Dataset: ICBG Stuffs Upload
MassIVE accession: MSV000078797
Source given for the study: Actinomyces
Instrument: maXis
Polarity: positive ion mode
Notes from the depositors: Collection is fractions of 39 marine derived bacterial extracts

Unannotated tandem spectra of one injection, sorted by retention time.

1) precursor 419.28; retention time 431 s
strong (>30%): 419.28
medium (5-30%): 129.07 141.06 157.06 107.05 359.18 347.17 178.11 216.90 142.06 297.29 293.12 88.09 254.93 150.89 248.93 124.41 359.22 362.23 361.29 419.15 415.89 303.43

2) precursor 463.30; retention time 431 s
strong (>30%): 463.30
medium (5-30%): 146.03 109.07 148.09 343.17 370.87 373.30 403.25 365.15 333.32 375.24 399.28 419.45 275.09 282.09 406.25 317.84 344.99 348.14 403.18 337.16 461.34 401.18 98.61 256.80 339.17 442.29 374.82

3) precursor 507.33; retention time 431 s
strong (>30%): 507.33
medium (5-30%): 421.22 171.06 372.16 293.22 242.16 401.53 232.09 247.13 221.04 251.09 280.11 435.29 479.87 100.68 155.06 143.06 218.14 282.81 423.27 371.17 229.12 243.11 263.16 504.22 385.33 111.04 172.95

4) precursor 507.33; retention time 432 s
strong (>30%): 507.33 421.22
medium (5-30%): 155.07 141.05 259.13 208.08 243.07 349.19 142.06 88.41 112.05 461.80 422.23 111.04 98.04 139.07 223.09 381.19 181.12 186.09 259.10 171.06 270.93 371.15 140.08 422.19 179.11 260.06

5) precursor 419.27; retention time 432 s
strong (>30%): 419.28 222.90 139.11
medium (5-30%): 259.09 361.26 142.06 57.35 295.14 393.87 171.08 306.86 300.90 340.92 263.17 252.91 277.13 331.27 122.07 155.06 256.89 201.42 409.68 217.07 127.36 202.48 270.39 301.01 139.22

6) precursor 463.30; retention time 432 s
strong (>30%): 463.31
medium (5-30%): 125.18 374.79 156.95 463.09 440.74 129.05 251.23 171.06 463.36 197.15 409.11 419.20 141.56 338.17 362.84 378.19 463.38 98.64 219.11 340.33 385.22 411.19 142.56 243.11 263.17 273.17 423.81

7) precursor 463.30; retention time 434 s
strong (>30%): 463.30
medium (5-30%): 377.19 127.03 337.17 199.10 173.05 335.05 419.17 186.08 303.05 337.21 111.04 55.76 199.97 201.53 210.07 49.04 65.79 98.03 156.07 197.32 215.09 270.77 171.06 268.81 401.30 337.10 194.94

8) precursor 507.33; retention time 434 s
strong (>30%): 507.33
medium (5-30%): 372.16 421.21 248.19 184.10 240.89 226.16 460.36 127.03 135.08 505.34 112.05 166.39 121.06 337.18 232.11 259.00 263.11 342.88 505.40 86.25 251.14 306.87 369.26 151.14 198.99 142.06 244.90

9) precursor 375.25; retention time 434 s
strong (>30%): 375.25
medium (5-30%): 156.89 326.43 213.51 249.12 373.21 360.24 188.07 375.31 199.10 191.43 245.11 157.10 375.16 217.61 248.10 250.11 336.16 190.64 255.23 331.19 173.02 361.37 355.66 46.95 305.19
weak (<5%): 275.17

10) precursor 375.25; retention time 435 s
strong (>30%): 375.25
medium (5-30%): 248.93 337.18 54.50 187.08 242.04 249.10 149.10 254.38 289.41 103.26 185.10 375.19 73.59 285.38 337.21 306.02 155.07 174.07 375.33 301.03 373.23 257.48 61.53 225.05 177.78
weak (<5%): 362.97 268.54

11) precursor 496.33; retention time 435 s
strong (>30%): 496.33 158.97 406.27
medium (5-30%): 119.09 384.77 360.13 319.05 429.26 128.96 179.10 359.26 474.21 391.21 487.93 439.08 332.24 365.96 259.16 177.09 226.95 255.15 294.18 285.05 494.33 58.59 272.19 346.65 340.31

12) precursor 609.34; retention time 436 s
strong (>30%): 609.34
medium (5-30%): 607.39 607.51 207.13 500.88 568.87 163.04 146.10 607.42 391.25 301.13 555.87 609.51 536.77 292.89 319.76 606.91 609.43 282.27 549.39 606.38 213.13 213.73 301.22 380.35 196.06 280.91 603.47

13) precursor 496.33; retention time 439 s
strong (>30%): 496.33 325.30 359.18 159.97 429.28 222.04
medium (5-30%): 347.28 451.28 359.22 321.25 286.13 323.15 357.15 216.92 226.97 402.82 367.14 355.18 390.18 209.08 226.95 158.97 446.87 491.82 104.08 201.13 199.11 213.93

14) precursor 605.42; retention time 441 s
strong (>30%): 605.43 298.18
medium (5-30%): 375.24 250.15 402.84 133.08 338.34 605.49 605.36 72.88 373.11 461.32 488.34 530.79 496.82 584.50 146.07 367.17 390.34 264.12 602.38 603.37 304.95 307.87 336.22 583.08 135.05 465.25

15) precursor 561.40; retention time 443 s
strong (>30%): 561.41
medium (5-30%): 542.03 299.19 185.63 373.30 362.86 308.91 516.30 249.11 255.05 289.14 296.33 262.90 559.38 561.47 224.90 263.15 288.91 541.30 192.36 338.10 380.88 465.24 561.32 220.93 260.65 279.17 331.64

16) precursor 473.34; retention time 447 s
strong (>30%): 473.35 345.20 473.47
medium (5-30%): 387.34 473.26 415.29 303.16 207.93 409.41 172.12 266.18 345.18 363.85 128.95 101.23 405.92 200.07 406.89 291.22 191.54 471.35 202.06 306.38 395.48 347.23 405.46

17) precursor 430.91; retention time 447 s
strong (>30%): 429.32
medium (5-30%): 428.72 311.29 304.24 156.99 265.14 139.11 171.07 183.09 226.98 319.20 296.03 249.12 300.88 373.27 176.93 75.08 371.15 322.85 349.19 426.70 158.97 236.17 317.47 343.22 429.25 351.13 204.35

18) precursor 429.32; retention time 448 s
strong (>30%): 429.32
medium (5-30%): 90.98 158.97 367.19 226.95 287.11 74.90 335.18 197.08 152.35 111.42 87.65 300.87 373.19 399.58 237.91
weak (<5%): 318.85

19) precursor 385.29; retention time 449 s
strong (>30%): 385.29 141.21 124.65 97.06 383.14 273.54 385.43 348.77 367.94
medium (5-30%): 384.91 324.32 325.08

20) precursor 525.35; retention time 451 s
strong (>30%): 525.35
medium (5-30%): 306.93 245.23 271.15 297.24 97.10 525.28 522.84 175.03 184.89 322.90 525.23 163.07 390.86 200.92 523.38 123.12 523.27 301.21 224.92 307.18 464.33 417.33 430.84 522.60 286.20 415.25 292.89

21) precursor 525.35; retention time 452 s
strong (>30%): 525.35 207.14 322.90 525.43 193.04 498.63 371.23 184.07 439.80 455.76 176.08 128.95 325.85 525.24 274.17 317.19 385.16 505.28 341.23 375.79 461.36 479.24 525.29
medium (5-30%): 319.15 184.89 223.90 490.74 123.04

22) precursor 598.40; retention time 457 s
strong (>30%): 598.39 428.80 332.22 261.10 308.90 329.23 536.30 466.82 275.17 285.12 416.85 505.82 154.16 243.83 385.30 419.17 529.41 595.38 598.44 200.95 531.36 226.95 280.91 556.17 347.18 435.24 535.27 454.93

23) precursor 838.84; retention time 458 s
strong (>30%): 226.95 362.92 294.93 242.88 318.21 455.69 432.83 779.51
medium (5-30%): 446.09 735.26 430.91 467.19 109.10 621.22 307.15 423.16 610.72 197.08 783.68 215.11 129.93 370.23 439.81 452.82 708.40 60.66 227.95 297.67

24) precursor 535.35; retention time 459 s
strong (>30%): 533.40 128.96 303.08 143.58 68.20 279.32 236.93 369.19 533.32 419.32 121.94 136.05 226.95 191.13 463.33 198.99 279.09 535.40
medium (5-30%): 158.96 204.26 248.99 532.33 335.17 293.16 233.18 380.15 535.32 319.19

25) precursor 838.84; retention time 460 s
strong (>30%): 226.95 362.92 158.96
medium (5-30%): 363.16 660.60 439.79 261.18 339.16 552.87 705.63 653.78 658.22 501.39 703.03 599.92 113.16 610.40 49.16 311.13 371.16 421.85 430.91 147.19 220.93 576.53 741.72 69.69 315.31

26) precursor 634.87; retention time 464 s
strong (>30%): 158.96 609.12 246.17 59.43 124.81 227.94 135.01 182.90 163.07 348.21 470.83 583.89 440.81 565.13 604.40 634.91 213.01 625.38
medium (5-30%): 378.35 342.84 381.18 515.36 333.28 379.42 299.05 359.30 598.41 227.96

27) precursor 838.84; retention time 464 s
strong (>30%): 226.95 158.96
medium (5-30%): 573.81 838.92 547.74 184.08 202.17 294.96 378.05 457.30 497.40 362.93 501.28 838.48 236.14 300.14 634.74 147.03 227.94 365.19 82.80 535.07 363.92 407.32 65.56 309.11 184.90 432.10

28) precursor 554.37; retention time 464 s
strong (>30%): 554.37
medium (5-30%): 195.82 215.14 222.91 391.82 552.34 539.24 512.78 330.87 551.33 506.35 240.91 417.40 551.83 119.59 267.13 127.03 69.14 299.34 514.77 76.10 264.92 511.27 551.48 156.08 512.32 466.65 199.13

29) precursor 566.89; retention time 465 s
strong (>30%): 226.95 564.85 563.36 140.97 371.16 78.79 423.23 431.16 344.87 544.03 349.16
medium (5-30%): 196.00 119.49 383.16 426.01 90.97 233.18 325.16 74.87 277.19 158.96 184.89 435.30 293.12 198.14 239.14 497.28 451.25

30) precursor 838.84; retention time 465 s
strong (>30%): 226.95 158.97
medium (5-30%): 362.93 382.36 405.89 637.56 518.50 427.36 90.97 49.10 296.88 202.83 784.87 238.15 836.55 572.91 732.24 88.37 155.90 520.82 610.48 430.92 646.81 221.22 345.21 809.53 50.23 229.16

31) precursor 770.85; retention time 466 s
strong (>30%): 226.95 158.96 226.99
medium (5-30%): 150.97 767.99 163.07 135.01 574.85 738.64 186.17 371.16 363.93 167.06 295.09 309.14 292.20 426.86 658.11 708.66 770.87 527.43 751.06 140.48 227.96 364.89 770.93 362.85 440.82

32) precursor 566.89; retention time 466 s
strong (>30%): 226.95
medium (5-30%): 565.35 176.62 108.10 162.94 563.36 564.33 95.44 158.96 91.16 532.38 311.26 395.15 564.37 359.22 553.88 135.46 191.03 436.30 109.10 263.13 367.81 455.35 255.16 344.86 477.25 489.27 69.69

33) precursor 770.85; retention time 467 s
strong (>30%): 226.95 352.27 294.94 333.28 502.89
medium (5-30%): 770.91 178.10 362.93 418.38 745.82 78.10 139.01 227.96 770.66 69.09 433.32 342.30 361.88 590.97 371.16 455.00 474.93 158.96 768.53 168.04 261.05 347.19 620.88

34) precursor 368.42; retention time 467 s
strong (>30%): 368.42
medium (5-30%): 123.04 283.27 246.19 227.18 179.10 154.56 301.21 284.88 91.54 266.99 240.91 368.50 348.27

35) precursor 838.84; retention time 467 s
strong (>30%): 226.95
medium (5-30%): 158.96 430.89 220.94 379.28 334.86 625.75 592.76 274.19 359.29 198.36 390.87 78.77 198.99 302.85 362.93 781.12 588.77 589.47 261.13 312.86 610.76 769.64 134.21 550.34 90.97 363.03 527.47

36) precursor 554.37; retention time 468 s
strong (>30%): 554.37
medium (5-30%): 135.01 317.14 151.15 451.79 311.26 219.09 225.09 437.23 162.95 489.37 280.13 107.97 416.78 133.00 345.20 349.82 421.20 517.45 371.20 442.30 260.31 410.26 52.22 433.30 299.19 367.18 227.04

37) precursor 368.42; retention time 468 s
strong (>30%): 368.42
medium (5-30%): 283.26 368.51 150.37 243.02 293.16 368.37 136.47
weak (<5%): 64.94

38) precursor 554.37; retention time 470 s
strong (>30%): 554.37 226.95 550.62 481.95
medium (5-30%): 120.66 329.20 351.19 410.19 551.27 308.91 551.31 551.37 306.16 497.33 552.36 295.14 345.16 511.27 222.90 417.31 552.76 133.11 199.10 304.86 489.27 554.53 120.04 549.15

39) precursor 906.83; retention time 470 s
strong (>30%): 226.95 430.91 243.96 683.42 221.17
medium (5-30%): 216.93 227.96 254.91 158.96 290.24 517.35 529.38 345.16 213.91 220.15 523.76 270.98 874.08 235.12 740.69 362.92 610.73 175.96 283.27 295.95 303.17 140.43 269.09

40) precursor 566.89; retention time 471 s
strong (>30%): 226.95 158.96
medium (5-30%): 301.17 322.24 433.32 179.07 90.98 91.74 197.07 221.12 278.99 371.16 235.13 564.39 228.94 300.92 307.14 311.17 159.83 532.36 442.85 227.95 228.58 229.66 425.17 563.37 170.76 563.50

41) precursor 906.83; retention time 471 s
strong (>30%): 226.95 227.96 362.93 430.92
medium (5-30%): 253.89 158.96 460.83 888.72 152.53 873.58 235.13 364.95 243.23 207.71 347.18 558.82 383.08 571.55 226.98 709.46 298.91 865.17 294.06 371.18 613.71 667.34 352.90 430.79

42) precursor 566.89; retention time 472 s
strong (>30%): 158.96 226.95 90.98 395.12
medium (5-30%): 532.36 296.89 371.17 443.34 504.76 83.80 162.97 297.08 477.37 192.07 232.34 253.87 392.22 102.39 249.09 160.65 175.13 565.36 175.11 298.90 539.26 310.86 337.26 294.94

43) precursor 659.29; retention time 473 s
strong (>30%): 659.28
medium (5-30%): 391.18 391.16 226.94 184.88
weak (<5%): 659.42 164.03 484.96 656.54 164.12 641.74 121.07 121.10 436.44 437.72 51.55 568.88 619.44 659.08 253.05 573.59 583.64 589.44 252.88 574.37 657.57 298.91 385.21

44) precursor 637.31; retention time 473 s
strong (>30%): 581.24 393.08 337.02 525.18 582.24 147.12
medium (5-30%): 226.95 637.31 338.04 394.08 469.12 158.96 169.07 261.00 189.16 239.05 338.01 141.07 172.66 227.05 234.13 313.11 527.18 220.58 403.84 132.09 148.12 634.47

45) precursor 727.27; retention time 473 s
strong (>30%): 659.29 660.29
medium (5-30%): 661.29 132.98 678.28 585.34 659.51 686.41 511.07 158.96 723.95 385.71 554.36 226.96 476.84 108.13 329.04 540.60 685.41 727.50 68.33 227.75 284.85 662.41 725.40 207.97 498.23 683.26

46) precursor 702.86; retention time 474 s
strong (>30%): 659.29 660.29
medium (5-30%): 661.29 226.95 662.31
weak (<5%): 391.18 659.17 371.16 659.12 659.99 644.46 549.66 109.10 224.63 660.61 173.11 179.37 497.47 133.08 158.97 195.28 541.15 595.38 663.07 666.08 95.08 391.16 522.55

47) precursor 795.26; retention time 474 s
strong (>30%): 659.29 660.29
medium (5-30%): 661.30 795.53 391.17 727.29 330.27 281.17 730.43 398.87 617.62 795.66 524.83 293.20 662.29 226.95 412.85 490.86 216.92 613.20 252.87 438.35 320.86 478.30 158.96 405.22 431.33 431.83

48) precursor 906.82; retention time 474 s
strong (>30%): 226.95 362.92 602.82 659.25 140.75 555.34 270.14 726.55 267.16 227.96 596.37
medium (5-30%): 251.12 542.87 711.48 275.15 702.42 724.52 134.00 424.83 311.11 430.92 837.11 840.42 388.84 659.29 158.96 270.97 550.74

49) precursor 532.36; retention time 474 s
strong (>30%): 532.37 532.42 469.11 532.49 157.22
medium (5-30%): 291.16 345.17 532.31 308.40 473.32 475.38 444.31 227.12 471.34 263.13 463.34 484.40 473.28 265.18 277.18 308.80 112.10 333.23 398.34 461.21 139.07 399.18 530.45

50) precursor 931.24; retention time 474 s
strong (>30%): 659.29 226.95 158.96 727.28 226.98
medium (5-30%): 660.30 614.89 61.07 219.21 406.95 292.09 234.05 271.99 90.98 226.99 616.76 221.08 521.83 588.15 293.16 252.88 80.85 240.73 295.17 721.44 227.96 431.91 214.41

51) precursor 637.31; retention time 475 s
strong (>30%): 581.24 337.02 525.18 393.08 582.25 147.12
medium (5-30%): 469.11 239.05 338.02 526.19 583.25 117.07 158.97 637.30 394.09 226.95 581.32 163.02 175.01 185.00 637.41 295.10 413.05 307.02 337.07 133.10 141.07 525.26
